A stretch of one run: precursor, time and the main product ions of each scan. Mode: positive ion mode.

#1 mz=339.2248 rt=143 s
mass_to_charge = np.array([89.064,107.048,108.049,109.066,149.059,167.070,202.121,209.133,223.135,248.133,266.129,291.234,296.139,321.227])
intensity = np.array([11,45,9,8,66,100,9,9,15,17,12,9,13,27])

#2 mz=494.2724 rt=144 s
mass_to_charge = np.array([214.252,241.121,283.170,295.167,301.179,311.164,329.173,377.172,389.195,390.198,391.199,395.182,417.228,418.226])
intensity = np.array([8,5,9,5,6,5,13,5,100,28,4,4,19,5])

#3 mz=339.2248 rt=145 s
mass_to_charge = np.array([107.048,149.063,151.094,167.069,187.771,209.077,248.123,266.139,275.267,296.152,297.155,301.083,303.227,321.224])
intensity = np.array([94,92,13,100,17,13,24,48,14,46,13,14,21,22])

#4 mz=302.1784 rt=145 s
mass_to_charge = np.array([70.068,83.088,95.090,113.061,139.079,172.908,245.170,247.801,248.869,266.178,267.235,268.301,294.937,302.176])
intensity = np.array([4,3,4,7,3,3,3,3,3,5,4,9,4,100])

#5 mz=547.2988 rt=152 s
mass_to_charge = np.array([83.052,121.063,161.101,217.125,265.159,267.170,283.165,293.158,295.163,311.168,313.176,373.205,389.187,515.262])
intensity = np.array([68,17,16,20,18,20,18,38,73,42,34,25,23,100])

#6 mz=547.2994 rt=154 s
mass_to_charge = np.array([83.051,161.093,201.130,265.157,269.151,293.147,295.165,311.165,313.177,389.199,431.202,471.235,513.224,515.261])
intensity = np.array([72,45,24,24,22,45,31,83,24,50,29,32,22,100])

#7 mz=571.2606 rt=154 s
mass_to_charge = np.array([351.155,411.176,429.227,451.208,452.212,453.216,511.230,512.234,513.236])
intensity = np.array([12,4,6,100,25,5,69,22,3])

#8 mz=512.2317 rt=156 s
mass_to_charge = np.array([351.155,352.156,411.177,429.224,451.208,452.211,453.212,512.233])
intensity = np.array([13,4,4,5,100,28,5,15])

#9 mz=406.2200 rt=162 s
mass_to_charge = np.array([85.065,157.097,185.133,213.126,213.162,217.120,218.126,241.124,245.116,255.173,273.183,283.168,311.161,329.174])
intensity = np.array([41,26,56,100,38,36,25,30,41,27,29,57,32,62])

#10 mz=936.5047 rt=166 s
mass_to_charge = np.array([295.166,313.179,314.183,331.190,389.195,390.198,429.224,431.242,432.245,479.221])
intensity = np.array([10,100,23,7,73,14,4,32,7,3])

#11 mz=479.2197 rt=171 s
mass_to_charge = np.array([335.178,361.160,378.170,378.211,379.167,380.172,397.181,479.221])
intensity = np.array([2,2,6,1,30,8,1,100])

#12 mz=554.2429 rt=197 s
mass_to_charge = np.array([311.164,333.145,365.171,393.167,394.170,395.173,434.225,435.227,453.189,454.192,455.195,493.218,495.235,554.245])
intensity = np.array([3,10,7,72,19,4,3,5,100,29,5,3,4,55])

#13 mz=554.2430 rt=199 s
mass_to_charge = np.array([187.110,311.163,333.146,365.173,393.167,394.170,433.221,434.224,435.227,453.188,454.191,455.194,495.235,554.244])
intensity = np.array([4,4,9,6,67,16,9,4,5,100,25,4,6,55])

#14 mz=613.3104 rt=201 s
mass_to_charge = np.array([105.034,177.089,187.110,189.125,229.123,267.172,285.185,295.168,313.178,331.185,373.199,433.221,434.221,495.232])
intensity = np.array([11,9,12,8,10,12,23,11,33,8,17,100,15,24])

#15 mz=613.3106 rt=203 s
mass_to_charge = np.array([105.034,149.097,187.113,197.131,229.156,267.170,285.179,295.166,313.180,331.184,373.196,433.223,434.224,495.235])
intensity = np.array([13,12,12,8,9,26,18,19,28,9,13,100,12,23])

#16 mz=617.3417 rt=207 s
mass_to_charge = np.array([83.051,247.144,265.157,275.140,285.183,293.152,294.156,311.162,313.177,381.205,393.204,433.220,434.225])
intensity = np.array([12,5,7,8,3,100,13,10,4,6,13,15,6])

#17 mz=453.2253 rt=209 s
mass_to_charge = np.array([83.051,187.109,188.117,230.160,237.160,247.145,249.164,265.158,275.144,293.152,294.152,295.170,393.209,395.218])
intensity = np.array([20,13,14,12,8,8,8,11,12,100,21,41,6,7])

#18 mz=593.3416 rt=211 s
mass_to_charge = np.array([201.127,229.123,229.157,267.173,285.183,286.186,295.161,313.184,373.191,433.219,434.222,471.179,475.256,533.192])
intensity = np.array([18,16,26,18,26,15,18,39,28,100,17,35,17,33])

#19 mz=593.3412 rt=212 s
mass_to_charge = np.array([187.106,229.158,257.194,267.170,285.180,295.172,313.183,331.193,345.200,373.193,433.223,434.219,475.271,533.197])
intensity = np.array([26,23,13,25,37,24,25,17,14,28,100,20,19,30])

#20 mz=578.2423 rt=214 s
mass_to_charge = np.array([105.034,267.173,285.180,293.150,294.155,313.182,395.183,396.187,455.203,495.228,517.220,518.222,519.222,578.242])
intensity = np.array([4,4,4,19,5,5,28,5,11,5,100,36,6,13])

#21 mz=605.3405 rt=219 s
mass_to_charge = np.array([149.089,159.098,201.118,229.126,267.173,285.183,295.164,313.175,331.182,345.203,373.198,433.220,434.224,487.265])
intensity = np.array([11,12,12,12,34,18,18,43,12,21,21,100,17,12])

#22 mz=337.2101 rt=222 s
mass_to_charge = np.array([127.045,161.095,162.098,203.104,204.107,207.110,221.116,222.118,235.172,259.167,277.001,277.179,278.183,301.207])
intensity = np.array([5,59,9,39,9,4,37,5,13,5,3,100,24,3])

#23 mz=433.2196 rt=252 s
mass_to_charge = np.array([149.094,183.067,191.107,217.125,239.136,243.133,258.149,267.177,285.185,295.163,313.179,314.185,355.213,433.215])
intensity = np.array([31,52,28,36,26,41,26,46,28,28,66,25,36,100])

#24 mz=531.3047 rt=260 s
mass_to_charge = np.array([181.099,251.151,267.171,285.191,295.169,296.168,297.192,313.178,313.233,314.182,337.180,473.248,531.305])
intensity = np.array([3,3,6,7,41,7,4,100,6,8,4,10,38])

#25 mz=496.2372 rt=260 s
mass_to_charge = np.array([201.050,335.159,336.163,395.181,396.186,397.189,435.214,436.214,496.238])
intensity = np.array([3,37,9,100,25,5,12,3,97])

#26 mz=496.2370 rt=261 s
mass_to_charge = np.array([335.160,336.164,395.182,396.185,397.186,435.214,436.221,496.238])
intensity = np.array([41,8,93,23,4,14,4,100])

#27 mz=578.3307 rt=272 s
mass_to_charge = np.array([149.095,187.110,225.127,229.120,229.157,267.172,285.184,295.167,313.178,331.191,373.199,433.221,434.224,501.284])
intensity = np.array([10,25,9,9,23,17,26,21,26,9,23,100,29,10])

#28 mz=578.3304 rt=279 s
mass_to_charge = np.array([149.095,187.111,201.130,229.157,267.173,277.156,285.182,295.170,313.177,314.182,373.201,433.222,434.223,501.281])
intensity = np.array([11,11,7,15,12,9,16,13,22,8,17,100,19,8])

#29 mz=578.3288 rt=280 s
mass_to_charge = np.array([149.095,177.090,187.111,225.123,229.156,267.173,285.184,295.167,313.176,331.190,373.200,433.221,434.227,501.291])
intensity = np.array([10,6,18,8,15,18,14,12,27,9,23,100,32,7])

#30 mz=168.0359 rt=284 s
mass_to_charge = np.array([109.004,123.076,123.971,125.086,127.086,128.005,133.081,150.028,150.047,151.010,151.089,152.068,161.124,168.036])
intensity = np.array([14,16,14,24,34,15,15,16,25,100,24,12,22,84])

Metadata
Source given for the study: eudicotyledons
MS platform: Maxis II q-TOF
Preparation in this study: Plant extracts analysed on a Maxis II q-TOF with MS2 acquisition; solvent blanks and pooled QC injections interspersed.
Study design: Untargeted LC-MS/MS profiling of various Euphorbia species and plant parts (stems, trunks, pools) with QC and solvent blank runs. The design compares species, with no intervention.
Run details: material: main branch
Data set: Various plant parts
Accession: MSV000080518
